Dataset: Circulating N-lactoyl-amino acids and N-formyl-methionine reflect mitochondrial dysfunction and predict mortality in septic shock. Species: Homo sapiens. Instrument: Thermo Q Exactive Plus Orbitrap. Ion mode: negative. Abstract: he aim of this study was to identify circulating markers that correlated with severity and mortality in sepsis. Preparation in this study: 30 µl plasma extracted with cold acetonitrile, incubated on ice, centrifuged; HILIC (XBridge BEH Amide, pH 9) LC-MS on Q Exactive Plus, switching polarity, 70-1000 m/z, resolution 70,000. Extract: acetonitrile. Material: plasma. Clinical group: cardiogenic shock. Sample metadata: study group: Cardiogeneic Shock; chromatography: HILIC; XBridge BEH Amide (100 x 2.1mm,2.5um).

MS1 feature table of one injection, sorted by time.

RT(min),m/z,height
7.51,352.946,3.3e4
7.54,246.981,2.9e5
7.54,91.030,1.6e5
7.54,328.985,1.2e5
7.54,286.974,9.9e4
7.54,182.989,4.9e4
7.54,665.215,3.9e4
7.56,181.010,5.4e5
7.56,201.136,2.3e5
7.56,164.978,3.2e4
7.58,204.971,1.5e5
7.58,166.013,9.5e4
7.58,165.006,5.5e4
7.58,283.139,3.5e4
7.62,344.959,5.9e4
7.67,91.030,1.7e5
7.71,295.005,4.4e4
7.73,183.016,8.9e4
7.89,282.958,1.7e5
7.89,263.013,1.5e5
7.89,380.935,5.1e4
7.91,298.932,7.4e4
7.91,446.965,3.7e4
7.91,384.951,3.3e4
7.95,364.961,8.8e4
8.00,187.120,2.1e5
8.00,269.123,3.7e4
8.04,213.086,9.9e4
8.04,397.048,3.4e4
8.06,255.108,8.1e5
8.06,277.090,1.8e5
8.06,337.111,1.6e5
8.06,305.048,1.4e5
8.06,419.114,6.5e4
8.06,258.082,5.8e4
8.06,467.176,3.8e4
8.06,391.041,3.2e4
8.08,195.086,2.6e5
8.08,369.198,2.2e5
8.08,293.064,1.9e5
